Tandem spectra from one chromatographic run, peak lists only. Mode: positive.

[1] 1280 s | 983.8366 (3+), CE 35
496.268	0.055
546.479	0.242
624.433	0.084
723.853	0.054
724.458	0.045
802.043	0.094
824.337	0.210
919.514	0.087
920.279	0.042
925.757	0.057
928.715	1.000
929.601	0.133
1062.115	0.236
1063.129	0.059
1091.495	0.323
1092.542	0.140
1097.848	0.094
1101.395	0.051
1162.678	0.054
1344.512	0.085
1345.623	0.050
1388.011	0.841
1388.741	0.224
1500.645	0.156
1501.618	0.090
1855.818	0.160
1856.827	0.158
1857.821	0.045

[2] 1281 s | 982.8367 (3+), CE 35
496.285	0.060
546.270	0.148
624.482	0.095
723.914	0.063
750.830	0.051
753.494	0.036
801.985	0.108
824.382	0.252
851.569	0.033
919.421	0.115
925.491	0.067
928.543	1.000
1061.939	0.256
1091.503	0.309
1097.584	0.065
1101.555	0.032
1161.898	0.031
1225.887	0.039
1344.489	0.160
1378.927	0.038
1387.771	0.881
1401.471	0.035
1500.615	0.173
1501.585	0.044
1855.800	0.226
1856.880	0.075

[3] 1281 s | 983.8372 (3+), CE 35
496.240	0.113
546.490	0.235
624.407	0.073
723.884	0.088
753.406	0.059
802.083	0.113
824.377	0.230
825.388	0.063
919.507	0.067
920.372	0.054
925.795	0.079
928.380	0.632
929.069	0.651
1061.864	0.129
1062.693	0.197
1091.491	0.387
1092.513	0.177
1101.473	0.056
1162.182	0.061
1344.354	0.124
1345.611	0.082
1387.977	1.000
1388.769	0.251
1500.681	0.179
1501.573	0.081
1855.827	0.196
1856.869	0.153
1857.977	0.064

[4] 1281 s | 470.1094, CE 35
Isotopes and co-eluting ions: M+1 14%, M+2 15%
219.070	0.053
348.095	1.000
380.169	0.059

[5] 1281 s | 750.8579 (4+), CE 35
421.193	0.069
444.370	0.100
500.670	0.070
551.428	0.380
570.842	0.100
614.370	0.211
663.989	0.155
701.219	0.068
800.436	0.124
820.204	0.066
828.334	0.210
829.131	1.000
830.052	0.152
878.406	0.122
879.239	0.079
887.391	0.209
888.387	0.074
922.199	0.118
941.397	0.066
950.058	0.100
950.749	0.311
951.657	0.064
992.064	0.124
1000.318	0.159
1001.216	0.399
1002.111	0.086
1145.353	0.087
1227.482	0.145

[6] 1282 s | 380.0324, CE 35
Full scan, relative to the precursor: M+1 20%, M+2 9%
251.152	0.054
311.955	1.000

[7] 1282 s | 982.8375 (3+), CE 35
496.297	0.075
546.355	0.241
596.447	0.039
624.399	0.087
723.981	0.062
750.807	0.041
801.997	0.111
824.274	0.200
919.585	0.142
923.592	0.054
925.467	0.077
928.528	1.000
1062.027	0.250
1091.471	0.391
1092.580	0.048
1097.493	0.034
1101.493	0.070
1161.869	0.054
1245.566	0.046
1344.480	0.188
1345.453	0.032
1387.763	0.981
1388.785	0.038
1500.630	0.163
1501.782	0.032
1628.636	0.048
1855.792	0.270
1856.952	0.063

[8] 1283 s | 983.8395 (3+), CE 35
496.325	0.049
546.494	0.221
624.376	0.053
723.943	0.099
753.319	0.044
802.257	0.112
824.433	0.160
825.421	0.052
919.785	0.096
923.565	0.041
928.749	1.000
1061.887	0.146
1062.572	0.126
1091.498	0.275
1092.545	0.118
1097.692	0.068
1162.172	0.057
1226.561	0.040
1344.468	0.120
1345.590	0.056
1387.400	0.064
1388.033	0.623
1388.774	0.193
1500.580	0.118
1501.519	0.053
1855.833	0.189
1856.873	0.134
1857.916	0.055

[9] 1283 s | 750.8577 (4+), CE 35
421.337	0.056
435.354	0.054
444.099	0.056
551.495	0.281
570.984	0.126
614.189	0.124
615.032	0.080
649.874	0.060
663.944	0.146
722.349	0.068
800.246	0.070
828.244	0.105
829.126	1.000
829.933	0.122
878.640	0.093
887.348	0.149
888.291	0.061
921.855	0.052
941.462	0.083
942.189	0.056
943.920	0.055
950.285	0.198
951.107	0.180
992.635	0.069
1000.613	0.254
1001.601	0.241
1145.357	0.068
1227.440	0.071

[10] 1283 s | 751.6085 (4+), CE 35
421.277	0.054
444.068	0.074
500.796	0.058
551.208	0.162
551.957	0.149
570.696	0.064
571.471	0.073
614.124	0.106
614.979	0.094
663.909	0.173
667.915	0.065
692.560	0.055
701.394	0.071
722.473	0.085
800.549	0.126
829.057	1.000
830.034	0.235
878.516	0.058
887.362	0.121
888.311	0.073
941.348	0.068
950.828	0.484
992.628	0.078
1000.239	0.104
1000.899	0.175
1001.673	0.264
1145.497	0.060
1227.589	0.076

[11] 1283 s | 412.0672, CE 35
137.017	0.037
177.076	0.069
208.961	0.110
265.856	0.040
282.988	1.000
337.012	0.123

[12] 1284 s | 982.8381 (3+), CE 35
496.278	0.073
546.337	0.234
596.454	0.041
624.402	0.069
723.919	0.125
801.989	0.093
824.356	0.138
825.494	0.033
919.577	0.140
925.422	0.050
928.498	1.000
1062.120	0.306
1088.765	0.031
1091.525	0.423
1092.535	0.063
1097.694	0.078
1101.518	0.066
1161.952	0.066
1226.164	0.046
1344.521	0.167
1387.820	0.975
1401.709	0.035
1500.670	0.229
1501.491	0.045
1628.712	0.043
1742.805	0.035
1855.871	0.283
1856.868	0.094

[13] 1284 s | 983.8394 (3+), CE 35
496.400	0.074
546.569	0.327
624.478	0.061
724.006	0.105
750.963	0.054
802.132	0.106
824.465	0.209
825.491	0.080
919.544	0.065
920.301	0.043
925.883	0.068
928.488	0.686
929.128	0.658
1062.214	0.286
1063.169	0.058
1091.530	0.383
1092.519	0.156
1226.298	0.058
1344.541	0.142
1345.576	0.057
1387.579	0.094
1388.269	1.000
1500.589	0.155
1501.672	0.059
1502.639	0.045
1855.892	0.213
1856.904	0.169
1857.913	0.040

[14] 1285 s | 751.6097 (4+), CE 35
444.104	0.140
551.338	0.398
552.184	0.097
570.870	0.148
614.355	0.254
623.268	0.104
663.915	0.289
664.932	0.115
668.104	0.123
722.293	0.119
800.394	0.134
801.423	0.082
828.806	1.000
829.630	0.947
830.606	0.103
878.566	0.129
887.362	0.266
888.347	0.101
921.707	0.153
941.411	0.110
942.161	0.107
950.367	0.438
951.201	0.272
952.125	0.091
992.115	0.183
1000.722	0.385
1001.659	0.376
1227.536	0.137

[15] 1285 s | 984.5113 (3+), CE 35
546.776	0.086
547.623	0.168
624.263	0.137
724.668	0.096
802.242	0.105
824.495	0.081
825.479	0.160
920.666	0.155
928.749	0.245
929.386	0.543
930.188	0.733
1062.822	0.184
1063.820	0.113
1091.724	0.231
1092.681	0.321
1093.659	0.147
1094.559	0.099
1099.147	0.113
1163.180	0.094
1227.265	0.091
1346.502	0.087
1388.984	0.519
1389.668	1.000
1502.730	0.120
1503.836	0.116
1856.852	0.097
1857.848	0.124
1858.655	0.170

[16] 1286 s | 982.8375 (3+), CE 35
496.318	0.075
546.431	0.170
596.438	0.033
624.304	0.081
723.908	0.061
750.794	0.037
753.350	0.044
802.049	0.120
824.411	0.142
851.424	0.036
919.443	0.168
920.233	0.035
925.398	0.060
928.548	1.000
1062.090	0.195
1091.460	0.417
1092.545	0.068
1097.464	0.034
1101.521	0.037
1225.893	0.034
1245.545	0.054
1344.526	0.152
1387.850	0.830
1500.689	0.162
1501.593	0.049
1628.713	0.038
1855.813	0.249
1856.809	0.095

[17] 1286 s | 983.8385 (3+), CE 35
496.204	0.077
546.548	0.228
624.417	0.068
723.921	0.058
753.450	0.055
801.952	0.084
802.647	0.056
824.343	0.195
825.274	0.053
919.612	0.109
925.696	0.064
928.701	1.000
929.615	0.134
1062.397	0.327
1091.552	0.357
1092.550	0.114
1097.758	0.092
1162.598	0.036
1226.257	0.055
1344.521	0.155
1345.526	0.100
1387.934	0.795
1388.698	0.263
1500.620	0.148
1501.630	0.100
1855.849	0.458
1856.798	0.141
1857.879	0.056

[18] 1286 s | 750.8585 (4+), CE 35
444.160	0.106
551.226	0.323
551.933	0.143
570.872	0.123
614.279	0.173
623.382	0.094
634.055	0.090
663.796	0.245
667.735	0.099
702.093	0.096
800.675	0.158
820.210	0.097
828.437	0.341
829.168	1.000
829.986	0.229
878.504	0.128
887.340	0.141
888.449	0.097
922.599	0.089
941.282	0.078
950.643	0.396
951.616	0.110
992.091	0.095
1000.333	0.119
1001.282	0.366
1002.198	0.114
1145.443	0.127
1227.512	0.096

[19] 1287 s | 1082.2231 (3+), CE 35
509.732	0.476
510.437	0.238
595.500	0.231
646.291	0.416
752.007	0.170
780.684	0.143
816.299	0.135
844.695	0.369
854.271	0.158
872.106	0.193
958.369	0.334
999.648	0.122
1005.260	0.568
1005.984	0.447
1011.299	0.921
1011.952	0.123
1054.710	0.107
1063.960	0.342
1064.622	0.411
1128.331	0.492
1137.468	1.000
1177.928	0.645
1186.916	0.662
1311.383	0.121
1471.176	0.251
1480.099	0.730
1480.769	0.129
1741.742	0.147

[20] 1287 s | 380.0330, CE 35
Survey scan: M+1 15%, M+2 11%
251.084	0.063
311.941	1.000

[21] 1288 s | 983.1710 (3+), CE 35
496.273	0.058
546.338	0.223
624.410	0.083
724.067	0.041
753.464	0.054
801.776	0.052
823.288	0.035
824.423	0.195
825.365	0.036
851.700	0.043
919.553	0.087
928.539	1.000
1053.241	0.062
1062.051	0.223
1091.522	0.382
1092.672	0.109
1097.530	0.073
1101.591	0.062
1162.046	0.070
1225.860	0.047
1344.548	0.151
1387.826	0.929
1401.547	0.036
1500.678	0.188
1501.772	0.037
1855.333	0.036
1855.969	0.188
1856.920	0.071

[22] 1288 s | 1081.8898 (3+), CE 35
510.111	0.617
510.958	0.197
646.089	0.200
703.091	0.112
781.326	0.093
816.254	0.129
845.015	0.208
854.189	0.119
872.284	0.160
953.077	0.104
958.368	0.373
999.619	0.155
1005.850	0.509
1011.725	1.000
1014.550	0.124
1054.428	0.185
1062.873	0.096
1064.595	0.094
1127.896	0.089
1128.713	0.281
1137.302	0.441
1138.069	0.346
1178.076	0.207
1178.893	0.245
1186.568	0.127
1187.603	0.301
1480.664	0.300
1557.711	0.100

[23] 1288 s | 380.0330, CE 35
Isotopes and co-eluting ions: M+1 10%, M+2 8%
250.973	0.044
311.906	1.000

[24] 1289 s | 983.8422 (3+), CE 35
496.321	0.123
546.509	0.458
624.474	0.088
724.001	0.140
753.379	0.093
802.174	0.175
823.649	0.068
824.438	0.231
825.410	0.094
872.248	0.070
919.680	0.189
925.523	0.070
928.464	0.881
929.149	0.849
1062.170	0.310
1091.462	0.449
1092.505	0.266
1097.687	0.102
1344.473	0.170
1345.538	0.107
1387.332	0.068
1387.977	1.000
1388.743	0.363
1500.594	0.225
1501.672	0.124
1855.787	0.274
1856.804	0.259
1857.921	0.082

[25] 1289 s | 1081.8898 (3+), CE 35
380.183	0.274
509.776	0.729
751.736	0.303
780.515	0.290
816.304	0.265
827.299	0.312
844.665	0.333
872.153	1.000
873.048	0.274
919.414	0.402
949.620	0.491
958.458	0.967
971.783	0.410
996.282	0.253
999.728	0.337
1005.905	0.296
1011.146	0.359
1014.154	0.318
1055.712	0.355
1057.055	0.481
1128.008	0.571
1128.630	0.487
1137.533	0.322
1169.057	0.304
1311.597	0.310
1471.194	0.827
1536.917	0.252
1539.448	0.243

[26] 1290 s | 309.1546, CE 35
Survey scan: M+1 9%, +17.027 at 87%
127.023	0.038
145.079	0.096
147.085	0.041
162.917	0.089
175.042	0.063
176.025	0.037
177.017	0.045
179.829	0.037
181.045	0.077
202.116	0.152
203.061	0.167
204.016	0.088
209.063	0.114
210.153	0.082
224.929	0.047
244.096	0.333
245.068	0.851
246.039	0.468
246.943	0.055
266.139	0.121
267.019	0.353
267.969	0.169
280.915	1.000
281.978	0.535
291.245	0.114
299.864	0.052

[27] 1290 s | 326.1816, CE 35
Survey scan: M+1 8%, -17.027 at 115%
163.071	0.093
269.170	0.068
308.024	0.093
308.805	1.000

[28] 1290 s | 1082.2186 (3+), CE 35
509.779	1.000
510.404	0.139
703.005	0.183
816.155	0.307
844.768	0.617
845.489	0.181
920.527	0.140
958.114	0.612
958.883	0.208
1005.633	0.525
1011.362	0.589
1014.428	0.248
1054.298	0.252
1064.366	0.804
1067.021	0.192
1119.603	0.138
1128.382	0.544
1129.424	0.205
1137.419	0.924
1138.186	0.208
1178.414	0.606
1186.741	0.296
1311.322	0.143
1437.783	0.142
1479.778	0.815
1480.420	0.238
1723.762	0.157
1841.094	0.139

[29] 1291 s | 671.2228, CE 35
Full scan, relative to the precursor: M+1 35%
317.069	0.220
345.176	0.048
362.987	1.000
379.086	0.030
508.229	0.076
508.977	0.282
524.960	0.188

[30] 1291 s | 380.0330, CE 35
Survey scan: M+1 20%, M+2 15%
251.135	0.042
311.943	1.000

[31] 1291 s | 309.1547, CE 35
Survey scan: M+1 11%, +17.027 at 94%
144.984	0.078
146.984	0.056
163.058	0.144
174.928	0.054
175.998	0.049
177.072	0.050
181.212	0.037
201.963	0.177
203.074	0.164
204.101	0.113
209.150	0.099
210.112	0.088
221.075	0.043
224.026	0.034
244.008	0.161
245.084	0.879
246.107	0.439
247.228	0.035
263.090	0.032
266.113	0.081
266.999	0.284
267.987	0.165
277.135	0.055
280.120	0.120
281.000	1.000
282.021	0.477
291.098	0.174
294.198	0.039

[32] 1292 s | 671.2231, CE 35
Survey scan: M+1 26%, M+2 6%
317.145	0.210
345.114	0.055
363.044	1.000
508.486	0.128
509.116	0.252
525.013	0.170

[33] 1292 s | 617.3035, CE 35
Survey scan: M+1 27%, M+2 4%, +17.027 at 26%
309.313	0.245
317.140	0.358
323.103	0.224
363.136	1.000
410.937	0.206
423.022	0.334
425.106	0.400
453.227	0.183
454.767	0.385
470.339	0.216
471.123	0.192
485.098	0.183
520.906	0.165
526.653	0.148
535.668	0.149
556.331	0.212
557.085	0.154
573.233	0.427
574.164	0.149
579.314	0.178
580.738	0.221
581.914	0.240
585.208	0.187
587.654	0.174
598.453	0.345
599.402	0.664
600.175	0.205
601.992	0.265

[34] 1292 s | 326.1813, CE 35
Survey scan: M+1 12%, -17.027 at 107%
162.954	0.106
269.234	0.045
308.273	0.177
308.907	1.000

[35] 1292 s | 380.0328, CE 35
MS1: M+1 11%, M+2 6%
251.019	0.042
311.963	1.000

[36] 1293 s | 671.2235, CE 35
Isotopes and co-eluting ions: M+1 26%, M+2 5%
317.115	0.212
345.037	0.052
363.011	1.000
508.322	0.074
508.990	0.292
524.870	0.170

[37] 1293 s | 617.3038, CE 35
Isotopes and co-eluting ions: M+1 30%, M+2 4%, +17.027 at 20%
231.180	0.142
258.118	0.159
307.232	0.212
317.145	1.000
331.302	0.234
343.290	0.198
362.783	0.996
379.296	0.144
397.099	0.177
398.191	0.252
452.411	0.204
455.232	0.374
462.909	0.424
468.446	0.171
471.076	0.422
475.503	0.228
482.928	0.178
508.958	0.187
527.108	0.143
537.026	0.194
543.500	0.166
557.135	0.123
562.475	0.424
573.065	0.291
592.081	0.425
594.180	0.192
598.409	0.598
599.371	0.809

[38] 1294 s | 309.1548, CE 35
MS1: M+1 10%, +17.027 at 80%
145.107	0.138
162.919	0.161
175.120	0.061
176.053	0.035
177.016	0.051
180.018	0.040
202.009	0.185
202.962	0.166
204.069	0.164
208.073	0.083
209.026	0.105
210.141	0.112
211.186	0.037
224.827	0.042
244.064	0.354
245.088	0.749
246.054	0.574
247.169	0.142
263.099	0.037
266.009	0.095
267.020	0.270
268.054	0.227
280.239	0.125
281.030	0.817
282.062	1.000
283.032	0.048
291.156	0.156
294.054	0.034

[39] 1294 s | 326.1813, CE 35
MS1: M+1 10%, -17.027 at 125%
162.914	0.076
308.758	1.000

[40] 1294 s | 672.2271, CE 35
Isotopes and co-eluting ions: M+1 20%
317.103	0.202
318.211	0.077
345.053	0.043
362.989	1.000
364.080	0.322
508.919	0.375
509.964	0.145
524.904	0.195
526.031	0.067

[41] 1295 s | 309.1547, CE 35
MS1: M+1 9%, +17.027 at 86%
127.082	0.054
145.044	0.135
163.073	0.141
175.069	0.115
176.055	0.071
176.973	0.065
201.977	0.120
202.942	0.242
203.909	0.073
208.227	0.064
209.121	0.101
210.152	0.121
224.903	0.049
244.059	0.290
245.055	0.818
246.034	0.373
247.058	0.063
265.197	0.038
265.947	0.092
266.893	0.401
267.899	0.166
273.206	0.034
280.061	0.074
281.006	1.000
282.058	0.499
290.235	0.106
291.258	0.126
294.269	0.035

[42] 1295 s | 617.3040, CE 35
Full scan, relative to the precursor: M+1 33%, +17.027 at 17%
317.002	0.866
350.912	0.242
363.119	1.000
368.302	0.169
369.248	0.243
425.098	0.205
427.064	0.293
452.936	0.166
455.095	0.551
463.143	0.162
468.217	0.286
471.199	0.677
488.965	0.192
490.072	0.172
490.941	0.244
510.322	0.181
520.698	0.212
534.219	0.249
536.193	0.402
541.312	0.382
550.808	0.302
566.098	0.185
571.145	0.196
573.172	0.721
578.717	0.173
581.263	0.235
589.264	0.259
598.787	0.928

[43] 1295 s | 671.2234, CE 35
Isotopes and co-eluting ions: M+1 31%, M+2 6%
317.048	0.258
345.132	0.052
363.048	1.000
508.273	0.063
509.069	0.325
524.159	0.030
524.935	0.164

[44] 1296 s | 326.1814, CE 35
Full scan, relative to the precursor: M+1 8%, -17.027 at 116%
163.059	0.108
269.180	0.085
308.269	0.267
308.895	1.000

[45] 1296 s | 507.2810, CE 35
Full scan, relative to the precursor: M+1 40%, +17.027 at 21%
177.118	0.099
225.071	0.136
226.925	0.090
259.240	0.076
293.142	0.159
297.271	0.114
302.997	0.088
333.173	0.141
336.248	0.203
345.288	0.410
352.902	0.252
361.137	0.206
363.176	0.834
365.104	0.137
403.367	0.105
421.187	0.135
425.703	0.328
435.140	0.140
461.154	0.160
463.190	0.576
464.208	0.138
466.042	0.163
475.131	0.226
477.513	0.109
479.278	0.125
489.189	1.000
492.034	0.077
500.467	0.272

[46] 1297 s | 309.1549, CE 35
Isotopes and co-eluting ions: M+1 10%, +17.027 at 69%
145.180	0.032
163.093	0.061
174.950	0.075
176.122	0.053
202.038	0.143
203.095	0.221
204.014	0.030
209.179	0.084
210.181	0.104
244.093	0.145
245.114	0.751
246.177	0.349
247.215	0.032
265.281	0.030
266.155	0.089
267.016	0.298
268.040	0.105
276.997	0.034
280.132	0.116
281.012	1.000
281.975	0.293
290.302	0.047
291.214	0.147

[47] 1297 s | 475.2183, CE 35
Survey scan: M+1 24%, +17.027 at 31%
153.097	0.062
173.094	0.031
191.097	0.106
195.105	0.041
209.135	1.000
231.220	0.036
249.014	0.076
268.064	0.044
313.036	0.069
329.109	0.068
331.117	0.036
339.125	0.047
363.064	0.176
385.212	0.052
389.113	0.084
411.250	0.047
419.272	0.034
429.013	0.052
431.223	0.116
438.347	0.153
439.125	0.264
442.688	0.059
444.534	0.071
451.226	0.037
455.490	0.140
456.372	0.333
457.049	0.669
466.295	0.063

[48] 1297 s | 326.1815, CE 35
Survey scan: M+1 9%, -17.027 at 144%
162.912	0.135
269.167	0.130
270.225	0.061
279.885	0.043
281.936	0.059
308.278	0.295
308.904	1.000

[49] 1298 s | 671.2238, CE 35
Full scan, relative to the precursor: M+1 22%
317.158	0.232
345.035	0.056
362.998	1.000
508.304	0.070
508.939	0.294
524.999	0.156

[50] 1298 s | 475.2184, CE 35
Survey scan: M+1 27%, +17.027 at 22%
153.134	0.061
173.166	0.039
191.246	0.185
209.120	1.000
227.186	0.060
231.055	0.090
248.841	0.047
420.761	0.043
437.381	0.034
438.185	0.095
439.104	0.240
456.764	0.705

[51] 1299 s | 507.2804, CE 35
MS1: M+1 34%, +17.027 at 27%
210.046	0.106
259.233	0.075
293.110	0.118
298.929	0.072
308.993	0.076
326.125	0.087
327.308	0.083
344.140	0.090
345.010	0.222
361.322	0.094
363.048	0.225
375.127	0.117
386.350	0.106
389.284	0.071
403.191	0.107
421.102	1.000
425.882	0.202
432.419	0.141
453.084	0.138
460.887	0.114
462.952	0.513
470.146	0.145
473.360	0.113
475.124	0.102
479.401	0.081
489.181	0.482
490.194	0.080
498.845	0.068

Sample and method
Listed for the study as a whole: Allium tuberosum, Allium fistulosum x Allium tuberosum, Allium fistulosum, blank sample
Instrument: LTQ-FT (Thermo Fisher Scientific)
Sample: cultivar: Nakamidori; tissue: leaf; organism: Allium fistulosum x Allium tuberosum
Study: Comaparaive metabolite analysis of three Allium species
Accession: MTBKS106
